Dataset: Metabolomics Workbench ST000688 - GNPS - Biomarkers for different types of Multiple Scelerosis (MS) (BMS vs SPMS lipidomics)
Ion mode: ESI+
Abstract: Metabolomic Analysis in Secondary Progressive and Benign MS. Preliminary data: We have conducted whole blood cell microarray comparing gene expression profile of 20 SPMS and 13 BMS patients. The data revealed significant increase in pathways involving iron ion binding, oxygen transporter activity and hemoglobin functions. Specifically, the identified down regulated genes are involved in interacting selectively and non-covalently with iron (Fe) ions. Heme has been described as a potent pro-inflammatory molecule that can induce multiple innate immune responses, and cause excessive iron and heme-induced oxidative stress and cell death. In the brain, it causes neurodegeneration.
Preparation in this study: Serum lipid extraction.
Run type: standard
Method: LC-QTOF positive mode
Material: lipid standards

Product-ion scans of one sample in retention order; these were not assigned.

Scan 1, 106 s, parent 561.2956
|m/z|int|
|---|---|
|59.0624|180|
|186.0821|9|
|398.2997|33|
|440.9665|18|
|456.9789|9|
|501.1173|44|
|526.9000|20|
|544.3864|20|
|561.2947|999|

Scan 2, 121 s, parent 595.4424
|m/z|int|
|---|---|
|71.0756|9|
|86.0969|127|
|104.1088|10|
|184.0721|23|
|198.0868|22|
|379.2409|6|
|414.9529|9|
|451.2216|42|
|457.3491|6|
|473.2581|6|
|510.3529|97|
|513.2609|29|
|524.3721|50|
|532.3328|31|
|533.3329|20|
|535.1743|13|
|595.4446|999|

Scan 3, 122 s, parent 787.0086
|m/z|int|
|---|---|
|104.1069|31|
|473.2638|246|
|474.2687|32|
|532.3368|999|
|533.3405|155|
|787.0111|114|

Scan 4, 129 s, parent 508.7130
|m/z|int|
|---|---|
|88.1113|40|
|184.0709|377|
|344.9896|715|
|451.2209|999|

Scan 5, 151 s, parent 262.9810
|m/z|int|
|---|---|
|101.0122|165|
|104.9918|999|
|132.1369|151|
|136.9491|77|
|142.9720|39|
|143.0538|157|
|161.0688|406|
|180.9794|44|
|203.1142|562|
|203.1203|94|
|220.9665|49|
|262.9815|766|

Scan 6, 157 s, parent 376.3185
|m/z|int|
|---|---|
|88.1129|10|
|98.9745|6|
|157.0861|8|
|214.9534|23|
|256.9630|246|
|258.8799|10|
|272.9122|10|
|274.9364|18|
|274.9777|111|
|292.9883|24|
|316.9026|39|
|340.3574|57|
|341.3058|19|
|359.3079|7|
|376.3179|999|

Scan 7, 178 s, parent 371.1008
|m/z|int|
|---|---|
|57.0719|24|
|59.0629|90|
|71.0862|27|
|73.0479|206|
|83.0488|18|
|101.0586|42|
|111.0435|77|
|129.0543|360|
|147.0644|122|
|149.0433|28|
|207.0311|12|
|241.1788|90|
|248.9886|27|
|250.9672|146|
|259.1880|88|
|265.0184|19|
|266.9985|678|
|268.9773|111|
|281.0501|109|
|285.0098|199|
|310.8917|36|
|355.0692|999|
|355.2195|35|
|356.2225|11|
|371.1009|466|

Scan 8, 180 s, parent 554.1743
|m/z|int|
|---|---|
|73.0472|28|
|207.0325|80|
|223.0628|251|
|225.0432|59|
|266.9983|186|
|268.9781|15|
|281.0504|185|
|285.0094|44|
|297.0826|76|
|299.0596|49|
|341.0186|36|
|355.0693|626|
|359.0273|10|
|371.1003|999|
|429.0912|28|
|445.1178|16|
|503.1070|14|
|519.1390|45|
|537.1461|69|
|537.4362|28|
|554.1744|184|

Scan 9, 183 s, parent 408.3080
|m/z|int|
|---|---|
|81.0194|113|
|89.0608|43|
|94.0268|46|
|108.0419|25|
|122.0578|29|
|133.0861|30|
|136.0732|26|
|137.0803|29|
|149.0216|37|
|150.0886|78|
|164.1030|86|
|167.0300|35|
|178.1194|83|
|192.1330|47|
|195.1214|212|
|206.1512|95|
|220.1670|28|
|221.1737|601|
|236.1620|43|
|248.1606|54|
|250.1775|999|
|266.1718|305|
|279.1587|28|
|362.3028|131|
|391.2902|28|
|391.3388|95|
|406.2921|260|
|408.3069|589|

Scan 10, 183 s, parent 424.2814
|m/z|int|
|---|---|
|89.0582|7|
|96.9922|22|
|133.0853|34|
|222.1266|30|
|237.1470|342|
|239.1472|186|
|252.1355|47|
|259.2390|36|
|265.1370|73|
|265.1807|36|
|266.1487|53|
|266.1653|36|
|310.1360|26|
|323.2234|49|
|363.9693|43|
|406.3513|75|
|406.3741|30|
|407.2679|30|
|407.3390|90|
|422.2688|61|
|424.2808|999|

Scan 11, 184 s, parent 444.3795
|m/z|int|
|---|---|
|59.0619|746|
|60.0405|13|
|88.1112|15|
|128.9488|12|
|258.0122|17|
|311.2921|16|
|324.2257|46|
|400.9173|33|
|409.2611|44|
|444.3792|999|

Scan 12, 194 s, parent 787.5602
|m/z|int|
|---|---|
|309.2093|241|
|327.2206|95|
|345.2298|22|
|365.2354|17|
|383.2478|100|
|401.2570|66|
|443.2680|999|
|461.2797|27|
|475.3016|16|
|635.4919|119|
|653.5024|87|
|695.5099|125|
|727.5390|396|
|787.5601|813|

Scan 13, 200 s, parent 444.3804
|m/z|int|
|---|---|
|59.0624|995|
|88.1134|14|
|100.1117|45|
|102.1281|13|
|185.1167|40|
|199.1732|15|
|309.2092|124|
|310.2137|388|
|311.2924|54|
|315.2555|28|
|324.2274|19|
|327.2198|58|
|328.2246|102|
|342.2359|15|
|384.2498|37|
|427.3758|17|
|444.3791|999|

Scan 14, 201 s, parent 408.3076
|m/z|int|
|---|---|
|81.0194|156|
|94.0300|54|
|95.0335|14|
|122.0637|62|
|133.0834|24|
|136.0723|57|
|149.0214|151|
|150.0859|56|
|151.0958|35|
|164.1049|44|
|178.1212|85|
|192.1382|102|
|195.1239|139|
|206.1134|15|
|206.1517|106|
|220.1634|16|
|220.1774|21|
|221.1737|788|
|222.1789|144|
|236.1614|22|
|250.1767|999|
|266.1679|186|
|362.3031|280|
|391.2813|70|
|391.3422|125|
|408.3099|640|

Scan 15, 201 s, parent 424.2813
|m/z|int|
|---|---|
|88.1126|13|
|96.9950|114|
|133.0914|16|
|237.1481|758|
|239.1475|151|
|252.1326|22|
|262.9822|90|
|265.1345|68|
|266.1535|23|
|323.2228|392|
|364.1527|80|
|407.3343|140|
|424.2820|999|

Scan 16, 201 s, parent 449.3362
|m/z|int|
|---|---|
|59.0621|999|
|59.0865|112|
|367.2815|243|
|389.2642|25|
|431.1046|259|
|449.3368|731|

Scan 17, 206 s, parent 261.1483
|m/z|int|
|---|---|
|54.9887|26|
|98.9757|999|
|99.9793|193|
|116.9853|60|
|117.9867|41|
|140.0011|261|
|140.9584|30|
|141.0050|289|
|141.0428|54|
|158.0102|67|
|158.9265|64|
|158.9979|86|
|159.0309|224|
|159.0437|89|
|159.9072|42|
|159.9999|71|
|160.0355|221|
|177.0423|105|
|178.0065|30|
|178.0442|81|
|198.1552|29|
|200.0586|36|
|201.0285|68|
|201.0617|108|
|201.0981|25|
|220.0551|30|
|220.0967|90|
|244.1913|48|

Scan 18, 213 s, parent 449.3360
|m/z|int|
|---|---|
|59.0625|999|
|149.0233|151|
|223.0640|21|
|343.0141|20|
|405.3229|22|
|431.0856|33|
|432.3400|13|
|449.3370|622|

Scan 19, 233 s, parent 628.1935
|m/z|int|
|---|---|
|73.0485|30|
|149.0437|20|
|207.0313|48|
|223.0629|246|
|225.0419|23|
|241.0741|38|
|266.9980|175|
|268.9778|17|
|281.0501|186|
|285.0090|59|
|297.0817|83|
|299.0617|46|
|341.0176|157|
|355.0692|933|
|359.0280|47|
|371.1010|999|
|389.1124|25|
|429.0883|147|
|445.1193|266|
|577.1258|10|
|593.1568|65|
|611.1678|43|
|628.1935|502|

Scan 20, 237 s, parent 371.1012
|m/z|int|
|---|---|
|59.0622|73|
|71.0883|48|
|73.0476|216|
|83.0502|34|
|101.0596|93|
|111.0441|146|
|129.0539|516|
|147.0650|202|
|149.0449|32|
|241.1770|90|
|248.9889|38|
|250.9671|197|
|259.1892|129|
|265.0195|70|
|266.9985|725|
|268.2606|34|
|268.9796|138|
|281.0502|139|
|283.0396|18|
|285.0092|220|
|298.9914|33|
|299.0651|44|
|310.8832|30|
|311.0131|33|
|339.0354|31|
|355.0692|999|
|355.2123|34|
|371.1011|383|

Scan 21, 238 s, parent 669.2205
|m/z|int|
|---|---|
|59.0630|451|
|88.1112|9|
|88.1211|38|
|128.9527|34|
|253.1949|80|
|279.1244|67|
|413.2649|41|
|415.9820|20|
|548.8812|94|
|597.3384|25|
|606.9016|49|
|608.3767|99|
|608.8554|74|
|609.1758|25|
|651.7610|205|
|652.5161|51|
|669.2192|999|

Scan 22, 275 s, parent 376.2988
|m/z|int|
|---|---|
|88.1132|20|
|98.9748|36|
|214.9521|18|
|256.9634|999|
|272.9143|14|
|274.9332|21|
|274.9737|265|
|298.8945|19|
|316.9034|54|
|317.0209|27|
|341.3010|57|
|359.3167|18|

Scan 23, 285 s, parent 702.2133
|m/z|int|
|---|---|
|73.0480|19|
|147.0644|14|
|149.0440|23|
|207.0309|31|
|221.0829|13|
|223.0629|163|
|225.0418|17|
|266.9980|121|
|281.0502|195|
|285.0096|37|
|297.0817|111|
|299.0606|50|
|315.0923|33|
|341.0168|291|
|355.0689|759|
|359.0272|75|
|371.1006|721|
|389.1123|10|
|415.0369|21|
|429.0877|523|
|445.1185|504|
|463.1305|22|
|503.1038|20|
|519.1367|35|
|651.1449|21|
|667.1746|140|
|685.1856|19|
|702.2122|999|

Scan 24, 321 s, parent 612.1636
|m/z|int|
|---|---|
|207.0312|88|
|223.0623|262|
|225.0402|71|
|265.0175|26|
|266.9974|90|
|281.0496|884|
|285.0069|19|
|297.0811|632|
|299.0600|358|
|355.0690|999|
|356.0684|11|
|371.0980|97|
|373.0783|88|
|577.2027|18|
|595.1360|188|
|612.1631|829|

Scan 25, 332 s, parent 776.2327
|m/z|int|
|---|---|
|147.0655|11|
|149.0438|16|
|207.0316|11|
|221.0820|14|
|223.0626|76|
|225.0426|7|
|266.9976|69|
|268.9758|6|
|281.0495|164|
|285.0082|20|
|295.1019|6|
|297.0807|69|
|299.0610|56|
|315.0917|8|
|324.9842|7|
|326.9638|8|
|341.0165|148|
|355.0688|437|
|359.0249|38|
|371.1000|488|
|389.1101|29|
|415.0346|29|
|429.0873|249|
|445.1188|267|
|503.1064|165|
|519.1351|68|
|741.1912|155|
|776.2285|999|

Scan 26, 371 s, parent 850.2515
|m/z|int|
|---|---|
|147.0650|7|
|149.0444|7|
|207.0311|10|
|221.0832|16|
|223.0627|40|
|225.0427|6|
|266.9978|36|
|281.0499|81|
|285.0079|14|
|297.0818|45|
|299.0602|24|
|341.0170|113|
|355.0687|462|
|359.0265|28|
|371.1004|352|
|389.1121|12|
|415.0357|20|
|429.0872|165|
|445.1187|214|
|463.1282|11|
|503.1062|59|
|519.1371|38|
|577.1245|33|
|593.1559|11|
|799.1768|7|
|815.2113|149|
|850.2491|999|

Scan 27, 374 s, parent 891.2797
|m/z|int|
|---|---|
|59.0627|40|
|104.1065|17|
|146.9806|14|
|184.0735|28|
|516.5087|108|
|534.5232|34|
|554.7139|21|
|556.5049|999|
|614.5260|22|
|680.5020|581|
|681.5069|47|
|717.5861|88|
|717.6190|24|
|739.5686|145|
|740.5690|142|
|744.4566|16|
|831.4971|163|
|861.5072|70|
|891.2704|417|

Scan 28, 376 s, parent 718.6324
|m/z|int|
|---|---|
|86.0973|17|
|124.9996|45|
|184.0727|999|
|185.0755|308|
|700.5801|63|
|716.2791|27|

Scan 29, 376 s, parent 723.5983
|m/z|int|
|---|---|
|125.0009|6|
|184.0726|83|
|185.0766|27|
|510.5238|23|
|516.5142|19|
|517.5140|6|
|534.5233|16|
|535.5255|5|
|540.5309|146|
|664.5215|286|
|718.6003|12|
|723.5939|999|

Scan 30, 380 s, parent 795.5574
|m/z|int|
|---|---|
|198.9737|127|
|262.0500|753|
|503.2733|26|
|525.2570|35|
|579.5339|39|
|795.5629|999|

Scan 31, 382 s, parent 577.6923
|m/z|int|
|---|---|
|282.0421|999|
|517.9361|508|
|526.8939|512|

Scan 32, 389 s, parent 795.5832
|m/z|int|
|---|---|
|579.5330|999|
|718.2789|12|
|778.5576|160|
|795.5822|118|

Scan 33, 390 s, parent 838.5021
|m/z|int|
|---|---|
|88.1101|272|
|429.2367|241|
|739.5698|158|
|780.5445|162|
|822.5368|999|

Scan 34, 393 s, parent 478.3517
|m/z|int|
|---|---|
|88.0766|178|
|88.1128|999|
|391.2823|26|
|478.3530|173|

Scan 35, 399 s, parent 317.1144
|m/z|int|
|---|---|
|86.0972|14|
|88.1120|22|
|98.9766|119|
|117.0717|39|
|121.1013|17|
|128.0656|24|
|128.9515|29|
|135.1175|18|
|152.9272|19|
|153.1288|13|
|154.9083|13|
|154.9326|16|
|172.9457|27|
|196.9129|22|
|196.9474|15|
|214.9483|38|
|256.8913|42|
|256.9637|999|
|257.0416|50|
|271.2053|21|
|274.9763|263|
|280.8473|26|
|298.8915|45|
|298.9152|36|
|299.1610|63|
|299.1990|18|
|299.2747|18|
|317.1149|546|

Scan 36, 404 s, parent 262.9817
|m/z|int|
|---|---|
|101.0077|447|
|101.0137|191|
|104.9918|384|
|105.0031|117|
|119.0199|166|
|132.1389|175|
|142.9724|45|
|143.0146|45|
|143.0559|571|
|161.0656|193|
|180.9799|51|
|203.1123|54|
|245.2218|119|
|262.9849|999|

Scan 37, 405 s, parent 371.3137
|m/z|int|
|---|---|
|59.0622|17|
|71.0850|14|
|73.0479|93|
|88.1167|10|
|101.0604|67|
|111.0436|88|
|129.0539|395|
|147.0641|198|
|250.9656|292|
|259.1891|44|
|265.0201|18|
|266.9972|913|
|267.0178|18|
|268.9771|110|
|281.0517|279|
|285.0137|94|
|299.0620|58|
|339.0391|82|
|355.0692|999|
|355.1093|21|
|355.2144|147|
|371.3155|426|

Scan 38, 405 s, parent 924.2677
|m/z|int|
|---|---|
|147.0649|7|
|221.0825|12|
|223.0631|25|
|239.0924|5|
|266.9982|27|
|281.0504|57|
|285.0075|9|
|297.0807|26|
|299.0626|14|
|341.0162|78|
|355.0690|283|
|359.0259|18|
|371.1005|259|
|415.0349|9|
|429.0881|240|
|445.1184|167|
|503.1072|24|
|519.1381|40|
|577.1246|6|
|593.1616|6|
|651.1537|8|
|667.1737|6|
|873.2093|6|
|889.2289|143|
|924.2678|999|

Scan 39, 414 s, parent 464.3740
|m/z|int|
|---|---|
|74.0977|999|
|88.1108|145|
|99.1164|23|
|171.1380|243|
|343.0143|143|
|361.0226|176|
|405.0063|93|
|431.0945|257|
|447.1096|736|
|464.3807|567|

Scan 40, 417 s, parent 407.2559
|m/z|int|
|---|---|
|57.0693|12|
|71.0922|96|
|81.0706|44|
|85.1030|30|
|95.0883|68|
|97.1021|24|
|98.9837|75|
|109.1010|25|
|137.1301|9|
|155.0085|635|
|166.0839|10|
|253.2521|92|
|261.1191|39|
|286.9704|69|
|346.9501|60|
|363.9056|31|
|407.2556|999|

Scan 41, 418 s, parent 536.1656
|m/z|int|
|---|---|
|59.0615|17|
|88.1112|7|
|147.0668|126|
|149.0443|74|
|221.0800|69|
|266.2721|24|
|281.0498|600|
|299.0620|240|
|326.9655|115|
|341.0145|297|
|359.0262|14|
|399.0023|44|
|415.0356|320|
|420.2340|30|
|423.8669|30|
|476.2990|96|
|503.1026|93|
|519.1390|247|
|519.1628|17|
|534.4681|34|
|536.1667|999|

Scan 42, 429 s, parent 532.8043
|m/z|int|
|---|---|
|252.2727|122|
|264.2695|999|
|282.2783|333|
|516.5075|175|

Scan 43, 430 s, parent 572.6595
|m/z|int|
|---|---|
|100.1128|78|
|127.1153|175|
|264.2654|294|
|265.2697|631|
|383.3163|999|
|411.3450|157|
|539.5034|450|
|555.4611|365|

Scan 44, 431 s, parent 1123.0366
|m/z|int|
|---|---|
|557.5391|15|
|558.5443|402|
|571.2177|10|
|571.5057|120|
|571.5302|16|
|572.0096|40|
|847.2706|999|
|847.7739|601|
|848.2736|11|
|1110.0719|52|
|1119.4181|11|
|1123.0405|379|

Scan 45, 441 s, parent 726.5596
|m/z|int|
|---|---|
|137.1329|13|
|146.9835|16|
|148.0354|31|
|253.2550|17|
|413.2600|49|
|579.5372|324|
|580.5432|19|
|585.5379|58|
|602.5214|62|
|603.5498|20|
|683.5163|122|
|726.5618|999|

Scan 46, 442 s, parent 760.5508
|m/z|int|
|---|---|
|184.0730|33|
|253.2507|7|
|327.2847|12|
|445.2033|46|
|463.2135|34|
|464.2317|14|
|468.7705|10|
|492.3459|102|
|493.3435|20|
|579.5341|353|
|580.5329|77|
|603.8997|46|
|604.4020|25|
|625.4213|27|
|625.4407|8|
|625.9250|16|
|628.2665|88|
|629.2782|15|
|671.3056|43|
|672.3187|12|
|715.4585|49|
|716.4501|14|
|717.4480|8|
|739.0278|40|
|739.5333|30|
|758.1166|21|
|758.5049|41|
|760.5502|999|

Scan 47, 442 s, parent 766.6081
|m/z|int|
|---|---|
|124.9996|12|
|184.0736|233|
|185.0758|66|
|186.0770|60|
|187.0787|19|
|579.5336|9|
|580.5369|20|
|581.5415|36|
|762.5995|36|
|764.1500|10|
|766.6112|999|

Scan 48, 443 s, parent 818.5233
|m/z|int|
|---|---|
|161.9602|12|
|327.2896|12|
|432.2168|17|
|445.2019|49|
|463.2113|34|
|488.2416|26|
|506.2588|27|
|715.4579|161|
|756.0624|14|
|758.4992|999|
|776.5054|63|
|785.6057|18|
|818.5284|274|

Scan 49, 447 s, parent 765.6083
|m/z|int|
|---|---|
|184.0725|160|
|185.0755|63|
|186.0771|46|
|187.0797|6|
|579.5308|8|
|580.5360|63|
|765.6086|999|

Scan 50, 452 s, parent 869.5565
|m/z|int|
|---|---|
|146.9807|13|
|579.5330|23|
|601.5137|63|
|725.5078|149|
|784.5804|786|
|869.5583|999|

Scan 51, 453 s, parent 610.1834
|m/z|int|
|---|---|
|73.0479|18|
|147.0654|24|
|149.0425|8|
|221.0834|101|
|239.0956|20|
|250.9605|9|
|255.2354|9|
|265.0160|11|
|266.9972|87|
|281.0481|80|
|283.2714|6|
|285.0062|34|
|299.0604|21|
|326.9667|29|
|344.9727|10|
|355.0695|563|
|400.9819|50|
|415.0369|50|
|418.9922|10|
|489.0565|14|
|577.1227|25|
|593.1528|7|
|610.1832|999|
